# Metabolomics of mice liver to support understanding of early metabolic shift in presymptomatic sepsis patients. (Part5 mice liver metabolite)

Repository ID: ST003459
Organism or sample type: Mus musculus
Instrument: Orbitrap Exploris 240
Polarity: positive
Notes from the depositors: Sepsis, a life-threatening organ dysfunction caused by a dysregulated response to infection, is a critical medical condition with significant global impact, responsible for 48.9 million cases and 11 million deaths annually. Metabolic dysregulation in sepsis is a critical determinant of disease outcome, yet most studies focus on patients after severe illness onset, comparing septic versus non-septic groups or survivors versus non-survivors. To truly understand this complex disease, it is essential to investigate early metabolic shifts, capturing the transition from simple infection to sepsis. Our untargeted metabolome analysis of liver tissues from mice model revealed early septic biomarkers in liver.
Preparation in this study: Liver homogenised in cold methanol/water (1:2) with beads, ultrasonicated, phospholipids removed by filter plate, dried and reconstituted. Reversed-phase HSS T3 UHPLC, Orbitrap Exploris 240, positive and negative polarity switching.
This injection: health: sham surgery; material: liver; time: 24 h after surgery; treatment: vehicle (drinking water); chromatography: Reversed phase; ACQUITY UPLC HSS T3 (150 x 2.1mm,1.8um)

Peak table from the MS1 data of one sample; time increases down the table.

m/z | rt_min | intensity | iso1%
222.097 | 1.33 | 6.0e5 | -
147.076 | 1.33 | 4.5e5 | -
150.076 | 1.33 | 3.9e5 | -
177.087 | 1.33 | 3.8e5 | -
138.055 | 1.33 | 2.8e5 | -
133.050 | 1.33 | 2.7e5 | -
168.066 | 1.33 | 2.4e5 | -
235.092 | 1.33 | 1.3e5 | -
286.961 | 1.33 | 1.2e5 | -
201.087 | 1.33 | 9.7e4 | -
184.073 | 1.34 | 4.3e5 | -
123.055 | 1.34 | 9.8e4 | -
170.092 | 1.35 | 4.3e5 | -
303.177 | 1.35 | 1.4e5 | -
370.074 | 1.35 | 1.1e5 | -
192.980 | 1.37 | 3.7e5 | -
115.037 | 1.37 | 3.4e5 | -
159.051 | 1.37 | 3.2e5 | -
276.167 | 1.37 | 2.9e5 | -
116.045 | 1.37 | 2.9e5 | -
144.102 | 1.37 | 2.7e5 | -
181.033 | 1.37 | 2.0e5 | -
115.963 | 1.38 | 1.2e5 | -
69.137 | 1.39 | 8.2e5 | -
172.166 | 1.39 | 6.9e5 | -
89.964 | 1.39 | 5.3e5 | -
111.148 | 1.39 | 4.4e5 | -
114.055 | 1.39 | 3.6e5 | -
288.248 | 1.39 | 3.1e5 | -
66.115 | 1.39 | 1.7e5 | -
66.116 | 1.39 | 1.7e5 | -
68.130 | 1.39 | 1.6e5 | -
119.959 | 1.39 | 1.6e5 | -
173.092 | 1.39 | 1.3e5 | -
68.129 | 1.39 | 9.2e4 | -
145.134 | 1.39 | 8.6e4 | -
163.110 | 1.40 | 9.9e5 | -
85.028 | 1.40 | 9.2e5 | -
203.086 | 1.40 | 6.6e5 | -
279.191 | 1.40 | 4.2e5 | -
88.076 | 1.40 | 3.0e5 | -
191.102 | 1.40 | 1.9e5 | -
203.223 | 1.40 | 1.1e5 | -
230.183 | 1.40 | 9.6e4 | -
69.045 | 1.41 | 7.5e5 | -
248.124 | 1.41 | 2.5e5 | -
73.969 | 1.42 | 3.8e5 | -
247.042 | 1.42 | 2.2e5 | -
224.076 | 1.42 | 1.0e5 | -
73.028 | 1.42 | 8.0e4 | -
177.087 | 1.43 | 3.3e5 | -
138.055 | 1.43 | 3.3e5 | -
235.092 | 1.43 | 2.6e5 | -
115.039 | 1.43 | 1.3e5 | -
159.946 | 1.43 | 8.3e4 | -
304.162 | 1.44 | 6.9e5 | -
163.060 | 1.44 | 5.6e5 | 6
85.028 | 1.44 | 5.0e5 | -
374.166 | 1.44 | 4.3e5 | -
114.091 | 1.44 | 3.1e5 | -
702.266 | 1.44 | 2.4e5 | -
127.039 | 1.44 | 2.0e5 | -
145.050 | 1.46 | 9.1e5 | 6
342.139 | 1.46 | 9.0e5 | 13
443.048 | 1.46 | 5.8e5 | 15
161.092 | 1.46 | 4.5e5 | -
221.113 | 1.46 | 2.7e5 | -
289.092 | 1.46 | 2.2e5 | -
278.128 | 1.46 | 2.1e5 | -
723.195 | 1.46 | 1.5e5 | 27
357.123 | 1.46 | 1.5e5 | -
205.082 | 1.46 | 1.5e5 | -
324.129 | 1.46 | 1.3e5 | -
252.144 | 1.46 | 8.5e4 | -
337.161 | 1.47 | 1.0e6 | -
215.995 | 1.47 | 5.3e5 | -
257.247 | 1.47 | 1.6e5 | -
512.106 | 1.47 | 1.6e5 | -
627.167 | 1.47 | 1.2e5 | -
120.066 | 1.49 | 4.4e5 | -
462.181 | 1.49 | 1.9e5 | -
249.063 | 1.49 | 1.7e5 | -
396.035 | 1.49 | 9.8e4 | 43
104.107 | 1.50 | 8.5e5 | -
173.042 | 1.50 | 6.6e5 | -
222.097 | 1.50 | 5.9e5 | -
168.087 | 1.50 | 5.7e5 | -
260.053 | 1.50 | 5.0e5 | -
366.109 | 1.50 | 3.7e5 | -
144.066 | 1.50 | 3.2e5 | -
73.969 | 1.50 | 3.1e5 | -
465.169 | 1.50 | 2.9e5 | -
150.076 | 1.50 | 2.8e5 | -
126.055 | 1.50 | 2.7e5 | -
374.166 | 1.50 | 2.5e5 | 16
338.164 | 1.50 | 1.9e5 | -
115.087 | 1.50 | 1.6e5 | -
343.124 | 1.50 | 1.4e5 | -
542.973 | 1.50 | 1.2e5 | -
132.066 | 1.50 | 1.1e5 | -
168.066 | 1.51 | 9.7e5 | 11
335.095 | 1.51 | 3.4e5 | -
176.128 | 1.51 | 2.1e5 | -
133.050 | 1.51 | 1.3e5 | -
89.964 | 1.52 | 5.4e5 | -
69.045 | 1.52 | 5.3e5 | 5
330.140 | 1.52 | 3.0e5 | -
247.042 | 1.52 | 9.8e4 | -
242.087 | 1.52 | 8.5e4 | -
224.077 | 1.52 | 8.2e4 | -
269.117 | 1.53 | 8.2e5 | -
345.078 | 1.53 | 2.5e5 | -
224.113 | 1.53 | 1.7e5 | -
192.123 | 1.53 | 8.3e4 | -
90.055 | 1.54 | 1.1e6 | -
201.087 | 1.54 | 8.6e5 | -
244.166 | 1.54 | 7.3e5 | -
219.098 | 1.54 | 6.9e5 | -
218.114 | 1.54 | 6.4e5 | -
162.956 | 1.54 | 6.3e5 | -
487.166 | 1.54 | 5.0e5 | 19
276.119 | 1.54 | 5.0e5 | -
102.055 | 1.54 | 4.6e5 | -
88.022 | 1.54 | 4.1e5 | -
255.107 | 1.54 | 4.0e5 | 10
157.061 | 1.54 | 4.0e5 | -
200.103 | 1.54 | 3.9e5 | -
203.103 | 1.54 | 3.5e5 | -
252.144 | 1.54 | 3.5e5 | -
161.092 | 1.54 | 3.1e5 | -
272.134 | 1.54 | 3.1e5 | -
263.087 | 1.54 | 2.4e5 | -
317.193 | 1.54 | 2.3e5 | -
133.074 | 1.54 | 2.3e5 | -
163.940 | 1.54 | 2.2e5 | -
134.961 | 1.54 | 2.2e5 | -
481.014 | 1.54 | 2.0e5 | -
172.992 | 1.54 | 2.0e5 | -
227.114 | 1.54 | 1.9e5 | -
304.162 | 1.54 | 1.8e5 | -
187.071 | 1.54 | 1.8e5 | -
130.050 | 1.54 | 1.6e5 | -
205.082 | 1.54 | 1.6e5 | -
119.959 | 1.54 | 1.5e5 | -
188.128 | 1.54 | 1.5e5 | -
250.086 | 1.54 | 1.4e5 | -
173.092 | 1.54 | 1.3e5 | -
248.124 | 1.54 | 1.2e5 | -
328.161 | 1.54 | 1.2e5 | -
127.050 | 1.54 | 1.1e5 | -
111.055 | 1.54 | 9.9e4 | -
72.961 | 1.54 | 9.7e4 | -
88.039 | 1.54 | 9.1e4 | -
186.112 | 1.54 | 8.3e4 | -
249.108 | 1.56 | 5.6e5 | -
277.089 | 1.56 | 5.0e5 | 12
148.060 | 1.56 | 3.1e5 | -
93.055 | 1.56 | 2.2e5 | -
293.063 | 1.56 | 1.1e5 | -
255.145 | 1.57 | 6.6e5 | -
210.061 | 1.57 | 3.8e5 | -
244.129 | 1.57 | 1.4e5 | -
215.016 | 1.57 | 9.9e4 | -
203.053 | 1.58 | 1.8e5 | -
169.097 | 1.58 | 1.1e5 | -
74.096 | 1.59 | 3.0e5 | -
237.090 | 1.59 | 1.1e5 | -
521.106 | 1.60 | 3.8e5 | 20
292.018 | 1.60 | 3.2e5 | -
252.078 | 1.60 | 3.1e5 | -
302.026 | 1.60 | 1.6e5 | -
294.016 | 1.60 | 1.3e5 | -
284.015 | 1.60 | 1.1e5 | -
522.203 | 1.62 | 9.6e5 | -
527.158 | 1.62 | 3.2e5 | 22
277.103 | 1.62 | 2.6e5 | -
259.092 | 1.62 | 1.6e5 | -
505.176 | 1.62 | 1.3e5 | 32
268.052 | 1.62 | 1.0e5 | -
131.118 | 1.62 | 8.9e4 | -
144.066 | 1.63 | 1.0e6 | 7
246.091 | 1.63 | 1.1e5 | -
84.044 | 1.64 | 3.1e5 | 5
116.107 | 1.64 | 1.3e5 | -
217.118 | 1.65 | 1.9e5 | -
288.228 | 1.67 | 1.8e5 | -
198.089 | 1.67 | 9.5e4 | -
246.108 | 1.67 | 7.8e4 | -
188.115 | 1.69 | 1.1e5 | -
89.964 | 1.70 | 6.4e5 | -
260.172 | 1.70 | 1.7e5 | -
282.883 | 1.70 | 8.8e4 | -
189.123 | 1.71 | 2.3e5 | -
263.889 | 1.71 | 1.9e5 | -
248.113 | 1.73 | 2.5e5 | 10
141.066 | 1.73 | 2.5e5 | -
264.873 | 1.73 | 2.3e5 | -
248.160 | 1.73 | 1.3e5 | -
79.956 | 1.73 | 9.4e4 | -
302.067 | 1.75 | 2.7e5 | -
204.147 | 1.75 | 2.3e5 | -
127.073 | 1.75 | 1.2e5 | -
198.087 | 1.76 | 8.2e5 | 8
281.107 | 1.76 | 3.0e5 | -
187.108 | 1.77 | 7.9e5 | 9
232.129 | 1.77 | 4.2e5 | 9
147.076 | 1.77 | 2.3e5 | -
90.055 | 1.77 | 1.6e5 | -
462.825 | 1.77 | 1.1e5 | 19
84.044 | 1.79 | 2.4e5 | -
684.256 | 1.79 | 1.4e5 | -
173.092 | 1.79 | 1.3e5 | -
140.070 | 1.79 | 1.1e5 | -
179.128 | 1.79 | 9.5e4 | 20
357.250 | 1.79 | 8.3e4 | -
278.117 | 1.81 | 1.0e5 | -
218.011 | 1.82 | 5.6e5 | -
253.129 | 1.82 | 5.2e5 | -
405.156 | 1.82 | 3.7e5 | -
289.084 | 1.82 | 2.5e5 | -
419.146 | 1.82 | 1.2e5 | -
324.060 | 1.82 | 9.0e4 | -
255.098 | 1.82 | 8.2e4 | -
160.133 | 1.83 | 3.2e5 | 10
363.151 | 1.83 | 1.5e5 | -
334.082 | 1.83 | 8.5e4 | -
172.108 | 1.83 | 8.1e4 | -
290.182 | 1.83 | 7.9e4 | -
278.153 | 1.84 | 6.8e5 | 11
389.104 | 1.84 | 2.3e5 | -
431.236 | 1.84 | 9.5e4 | -
233.063 | 1.84 | 9.2e4 | -
177.087 | 1.85 | 7.2e5 | -
418.157 | 1.85 | 2.1e5 | 22
317.193 | 1.85 | 1.9e5 | -
527.158 | 1.85 | 1.2e5 | -
522.203 | 1.85 | 1.1e5 | -
159.013 | 1.85 | 1.1e5 | -
487.166 | 1.85 | 8.2e4 | -
104.071 | 1.87 | 4.7e5 | -
287.117 | 1.87 | 2.0e5 | -
123.075 | 1.87 | 1.2e5 | -
667.229 | 1.87 | 1.1e5 | -
163.060 | 1.87 | 1.1e5 | -
267.127 | 1.87 | 8.5e4 | -
222.112 | 1.88 | 1.1e6 | 14
260.172 | 1.88 | 8.1e5 | -
89.964 | 1.88 | 4.6e5 | -
684.256 | 1.88 | 1.5e5 | 38
289.187 | 1.88 | 8.0e4 | -
81.053 | 1.89 | 4.4e5 | -
256.275 | 1.89 | 3.2e5 | -
167.091 | 1.89 | 3.0e5 | 6
255.145 | 1.89 | 2.6e5 | -
245.113 | 1.89 | 1.7e5 | -
140.143 | 1.89 | 1.5e5 | -
207.098 | 1.89 | 1.2e5 | -
383.105 | 1.89 | 1.1e5 | -
244.112 | 1.89 | 9.7e4 | -
462.825 | 1.89 | 8.7e4 | 23
205.118 | 1.90 | 7.8e5 | 8
246.156 | 1.90 | 4.5e5 | -
180.069 | 1.90 | 2.3e5 | 10
267.137 | 1.90 | 1.6e5 | -
185.128 | 1.90 | 1.3e5 | 17
134.081 | 1.91 | 4.4e5 | -
369.250 | 1.91 | 1.1e5 | -
241.130 | 1.91 | 1.1e5 | -
84.044 | 1.92 | 9.7e5 | 4
114.091 | 1.92 | 2.3e5 | -
176.103 | 1.92 | 2.2e5 | -
131.053 | 1.92 | 1.1e5 | -
130.086 | 1.94 | 4.5e5 | -
132.958 | 1.94 | 2.9e5 | -
184.058 | 1.94 | 9.4e4 | -
295.011 | 1.96 | 1.1e6 | 9
97.028 | 1.96 | 8.3e5 | 4
233.042 | 1.96 | 8.2e5 | 10
173.092 | 1.96 | 6.6e5 | 8
489.090 | 1.96 | 4.7e5 | -
443.085 | 1.96 | 3.4e5 | -
109.028 | 1.96 | 3.2e5 | -
238.109 | 1.96 | 2.2e5 | -
246.181 | 1.96 | 2.1e5 | -
589.015 | 1.96 | 2.0e5 | -
91.039 | 1.96 | 2.0e5 | -
414.178 | 1.96 | 1.9e5 | -
99.044 | 1.96 | 1.8e5 | -
213.110 | 1.96 | 1.5e5 | -
491.091 | 1.96 | 1.4e5 | -
81.033 | 1.96 | 1.2e5 | -
203.102 | 1.96 | 1.1e5 | -
479.061 | 1.96 | 1.0e5 | -
442.076 | 1.96 | 1.0e5 | -
333.213 | 1.97 | 3.6e5 | 15
69.034 | 1.97 | 3.5e5 | -
394.936 | 1.97 | 1.3e5 | -
276.155 | 1.97 | 9.7e4 | -
260.171 | 1.98 | 1.1e5 | -
226.128 | 1.98 | 8.4e4 | -
272.172 | 1.99 | 2.7e5 | -
146.118 | 1.99 | 1.2e5 | -
205.101 | 2.00 | 8.1e5 | 12
203.053 | 2.00 | 1.0e5 | -
129.102 | 2.02 | 8.1e4 | -
118.086 | 2.04 | 1.0e6 | -
263.889 | 2.04 | 1.9e5 | -
282.883 | 2.04 | 9.4e4 | -
79.956 | 2.04 | 8.1e4 | -
418.157 | 2.05 | 1.7e5 | -
150.969 | 2.05 | 1.6e5 | -
189.087 | 2.06 | 7.6e5 | 7
172.060 | 2.06 | 4.5e5 | 6
130.050 | 2.06 | 3.4e5 | -
251.070 | 2.06 | 1.5e5 | -
171.076 | 2.06 | 8.3e4 | -
144.066 | 2.08 | 7.3e5 | 6
211.069 | 2.08 | 2.1e5 | -
102.055 | 2.08 | 1.2e5 | -
232.165 | 2.09 | 1.0e6 | 11
190.964 | 2.09 | 9.2e5 | 3
162.969 | 2.09 | 2.4e5 | -
189.073 | 2.09 | 2.3e5 | -
144.958 | 2.09 | 2.1e5 | -
308.899 | 2.09 | 2.0e5 | 10
208.974 | 2.09 | 1.1e5 | -
307.915 | 2.09 | 9.5e4 | -
234.990 | 2.09 | 8.2e4 | -
210.089 | 2.10 | 9.7e4 | -
233.113 | 2.11 | 4.9e5 | 10
264.101 | 2.13 | 1.1e5 | -
101.060 | 2.15 | 4.4e5 | 4
231.048 | 2.15 | 1.5e5 | -
176.984 | 2.15 | 1.4e5 | -
226.092 | 2.15 | 8.7e4 | -
230.113 | 2.17 | 1.6e5 | 11
189.123 | 2.18 | 3.9e5 | 10
219.134 | 2.20 | 7.9e5 | 10
140.082 | 2.20 | 1.7e5 | -
246.156 | 2.23 | 2.1e5 | 10
141.959 | 2.23 | 1.8e5 | -
159.969 | 2.23 | 8.5e4 | -
457.169 | 2.26 | 9.1e4 | -
79.956 | 2.27 | 9.4e4 | -
89.964 | 2.28 | 6.8e5 | -
186.112 | 2.29 | 8.8e4 | -
249.983 | 2.33 | 2.2e5 | -
102.055 | 2.33 | 1.7e5 | -
353.029 | 2.33 | 1.1e5 | -
211.980 | 2.33 | 8.8e4 | -
333.188 | 2.35 | 1.2e5 | 13
274.187 | 2.40 | 3.0e5 | 13
237.090 | 2.40 | 1.3e5 | -
462.825 | 2.43 | 1.1e5 | -
260.160 | 2.44 | 1.3e5 | -
161.092 | 2.48 | 6.1e5 | 6
260.197 | 2.48 | 4.6e5 | 13
90.055 | 2.48 | 1.2e5 | -
362.010 | 2.48 | 1.2e5 | 15
179.048 | 2.48 | 9.1e4 | -
89.964 | 2.53 | 7.9e5 | -
276.167 | 2.56 | 3.5e5 | 10
191.103 | 2.59 | 1.2e5 | -
218.114 | 2.60 | 3.6e5 | 8
200.103 | 2.60 | 3.0e5 | 9
201.087 | 2.60 | 2.5e5 | 12
84.044 | 2.63 | 8.5e5 | 4
229.975 | 2.63 | 9.8e4 | -
269.161 | 2.65 | 1.6e5 | 13
89.964 | 2.67 | 7.2e5 | -
306.159 | 2.67 | 2.6e5 | 11
86.096 | 2.67 | 1.3e5 | -
172.097 | 2.68 | 8.4e5 | 8
114.055 | 2.68 | 4.5e5 | 5
304.162 | 2.70 | 1.1e5 | -
260.197 | 2.72 | 7.4e5 | 12
89.964 | 2.77 | 7.3e5 | -
74.096 | 2.77 | 2.2e5 | -
269.161 | 2.78 | 2.2e5 | 14
281.899 | 2.80 | 9.4e4 | -
124.039 | 2.80 | 8.6e4 | -
73.969 | 2.82 | 2.4e5 | -
309.138 | 2.82 | 1.3e5 | 19
187.058 | 2.85 | 3.0e5 | 8
248.124 | 2.85 | 2.4e5 | 11
133.050 | 2.85 | 2.3e5 | -
150.076 | 2.85 | 1.7e5 | -
80.049 | 2.88 | 4.8e5 | -
89.964 | 2.94 | 7.7e5 | -
135.969 | 2.94 | 4.6e5 | -
137.970 | 2.94 | 8.0e4 | -
89.964 | 2.99 | 7.3e5 | -
247.129 | 3.04 | 5.7e5 | 10
189.123 | 3.08 | 9.9e5 | 9
72.081 | 3.08 | 1.8e5 | -
374.166 | 3.13 | 2.9e5 | 14
325.113 | 3.13 | 2.5e5 | 18
379.121 | 3.13 | 2.3e5 | 12
357.139 | 3.13 | 1.9e5 | 13
145.050 | 3.16 | 1.5e5 | -
